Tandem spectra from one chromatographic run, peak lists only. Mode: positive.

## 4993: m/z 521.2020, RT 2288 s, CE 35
180.9221,106
223.1414,147
274.0351,102
325.0932,53
342.2174,81
342.9503,999
477.0699,42
503.8040,43
504.9262,43

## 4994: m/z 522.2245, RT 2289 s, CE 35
342.8694,999
504.3167,106
504.9284,59

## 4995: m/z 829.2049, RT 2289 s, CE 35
290.9656,303
329.3578,304
513.1605,434
561.3598,337
577.2188,999
580.0740,441
599.3570,370
607.3221,471
663.2457,271
666.9916,837
698.2659,370
713.8672,469
753.3824,764
766.6703,536
779.0720,378
783.4571,336
793.3229,242
811.4054,541

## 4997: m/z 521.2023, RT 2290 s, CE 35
152.9861,52
273.0229,999
297.2067,60
306.9318,75
345.3321,447
373.2628,100
381.3459,130
383.1387,63
389.0821,56
423.3999,48
439.1105,82
447.6507,46
476.9065,47
485.0438,155
486.0460,228
503.3101,589
510.7933,77
512.4716,92

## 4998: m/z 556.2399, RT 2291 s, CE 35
305.3022,103
311.1616,135
323.1451,173
341.1656,999
358.8013,89
375.8608,61
378.2148,123
394.0425,490
503.1622,124
520.3762,145
521.0466,766
537.0854,90
538.0766,74

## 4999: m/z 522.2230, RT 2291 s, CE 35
223.2473,56
273.2220,54
274.2125,83
342.7756,999
360.2758,66
504.6053,93
513.3513,59

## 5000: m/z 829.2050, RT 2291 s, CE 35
449.1666,294
535.1965,571
543.4435,570
758.3735,668
767.4828,384
780.9283,524
786.4117,999
792.9850,384
810.3569,338
811.5798,912

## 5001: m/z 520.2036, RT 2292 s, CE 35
272.0510,202
320.8586,137
323.1435,169
326.2212,153
330.0408,137
336.1898,139
337.3073,237
340.6676,951
390.2670,154
390.9038,358
398.1471,305
474.9731,271
484.4495,186
485.1400,999
490.2267,156
498.9919,170
501.4927,220
502.3604,986

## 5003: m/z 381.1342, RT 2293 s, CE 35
246.0860,69
247.0485,999
363.0792,201

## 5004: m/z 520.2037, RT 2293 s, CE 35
157.0328,118
160.9257,579
202.8669,156
237.0874,274
270.9075,105
325.0496,208
341.1230,708
380.0310,105
388.0923,106
452.2897,168
462.2292,170
466.1395,105
475.8522,144
485.1366,999
495.2216,108
501.7332,546
502.6897,246
505.0717,290

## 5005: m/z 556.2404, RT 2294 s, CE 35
217.0302,107
234.8847,120
305.2564,174
323.1553,315
328.8119,111
341.2059,781
358.7814,260
378.0048,114
394.0010,999
401.7829,113
470.1225,98
483.4503,94
491.7392,171
503.0980,188
512.3038,157
521.0076,814
537.3620,268
540.9061,112

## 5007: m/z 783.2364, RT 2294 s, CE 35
376.9537,536
411.1761,377
459.0475,670
459.6529,405
473.3491,406
491.3987,405
571.7964,404
589.6115,405
603.4704,503
606.1627,471
621.4534,683
642.6160,405
643.5645,999
648.2101,502
651.4052,405
695.2498,517
764.7754,882
765.5612,944

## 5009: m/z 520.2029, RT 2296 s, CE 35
160.9802,344
163.0871,40
237.1224,219
283.2624,47
314.2913,51
339.1536,40
340.9467,999
385.4341,52
433.7395,42
441.8948,41
467.1974,51
485.1442,446
491.6818,137
502.1870,134

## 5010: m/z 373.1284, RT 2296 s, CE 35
219.0229,196
313.1334,63
325.1845,74
343.1106,768
355.1281,999

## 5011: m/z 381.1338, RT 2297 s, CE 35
246.9965,999
363.2273,169

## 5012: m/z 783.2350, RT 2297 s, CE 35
305.9626,168
407.0048,168
408.9230,347
459.2819,512
471.3878,182
493.9316,442
533.5984,264
603.6488,471
620.3773,180
621.0869,624
631.1575,190
651.3770,194
752.6525,171
759.9061,186
764.6776,999
765.3216,742
770.5998,543
775.7432,319

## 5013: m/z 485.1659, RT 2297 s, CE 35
163.0217,117
219.1257,44
237.1172,439
333.0488,56
449.5160,85
466.3314,133
467.3859,999

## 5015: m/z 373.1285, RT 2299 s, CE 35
219.1069,150
313.1802,50
325.1412,60
329.1530,45
337.1439,47
343.0090,723
355.2090,999

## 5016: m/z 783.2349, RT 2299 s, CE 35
263.1251,437
499.0812,590
529.7881,498
571.4831,695
573.4598,407
577.0225,714
584.9570,255
603.4130,529
621.1825,846
641.4615,254
649.5944,377
651.1690,951
653.4316,195
667.3272,286
728.4056,848
747.1773,316
765.3682,999

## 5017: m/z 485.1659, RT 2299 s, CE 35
162.9910,130
187.1960,42
237.0681,325
345.2791,51
439.0139,44
467.4389,999

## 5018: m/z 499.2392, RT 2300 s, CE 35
160.8750,92
251.2412,138
277.1448,327
303.3134,92
319.3070,170
335.2076,177
337.2714,100
346.3834,108
357.2794,92
377.4498,132
393.1494,78
401.3787,144
419.2940,92
439.0517,236
453.2862,162
455.2413,380
481.3719,999
490.1147,247

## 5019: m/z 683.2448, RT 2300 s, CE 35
251.0627,999
311.2438,139
333.2713,66
364.9807,387
383.0239,686
521.3048,86
544.7181,225
545.3472,192
551.2830,41
647.3007,49
651.3564,62
664.2150,73
665.1778,214

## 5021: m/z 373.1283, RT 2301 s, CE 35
211.0949,47
218.9970,237
313.1620,45
325.2447,109
343.0519,864
355.1358,999

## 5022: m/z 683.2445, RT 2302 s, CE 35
251.1275,999
364.9846,285
383.0779,414
545.0934,336
651.3836,42

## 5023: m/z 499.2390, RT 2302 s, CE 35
209.1710,74
277.1529,144
325.2711,103
335.0301,80
337.1475,144
351.2799,142
377.4528,124
386.8725,103
423.2235,95
425.2343,90
434.8972,115
453.2884,127
464.4991,79
473.4084,108
481.3442,999
487.0309,75
489.7557,105
490.3922,162

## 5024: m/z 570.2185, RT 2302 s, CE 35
219.0961,137
323.2148,147
372.9700,999
374.0454,373
389.2797,172
392.2142,259
395.2767,165
407.0269,213
409.1938,192
439.3265,190
491.4130,124
492.4919,122
509.2448,147
511.2596,151
527.3655,110
529.5135,245
552.2053,346
553.2513,953

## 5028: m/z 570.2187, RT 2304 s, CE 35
219.1835,58
249.0217,97
337.3673,52
343.2838,139
355.1912,251
373.0685,999
388.9985,43
489.2245,60
503.3040,69
511.2651,408
512.0795,88
522.2750,42
524.3841,68
532.8954,48
534.3465,52
539.3395,109
551.3351,417
552.1600,153

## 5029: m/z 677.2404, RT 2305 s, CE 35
249.1154,97
325.0959,86
349.2668,91
429.3944,109
441.2338,73
469.2216,69
479.0358,104
513.3333,79
515.1790,300
545.6010,163
554.8706,67
591.2294,74
605.3652,73
612.2474,67
628.7490,289
633.1981,80
641.2382,211
659.1747,999

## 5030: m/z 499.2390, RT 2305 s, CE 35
276.9077,486
322.9557,188
332.8918,276
337.1045,647
351.2101,361
377.1318,254
401.2244,187
410.7404,278
417.0155,224
434.2396,191
439.1996,189
453.2962,386
455.4137,239
463.5268,618
469.3908,187
477.9726,286
481.2438,999
482.8740,298

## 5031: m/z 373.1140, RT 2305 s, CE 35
211.0142,59
219.0886,179
311.3386,48
313.2174,46
323.2023,46
325.2657,134
327.1990,77
337.1301,55
343.1025,782
355.2807,999

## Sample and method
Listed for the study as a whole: Petroselinum crispum, blank sample
Mass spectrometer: LTQ-FT (Thermo Fisher Scientific)
This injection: treatment: cultivation shelf grown, 15N labeled; tissue: root; cultivar: Paramount; organism: Petroselinum crispum
Study: LC-MS analysis of parsley
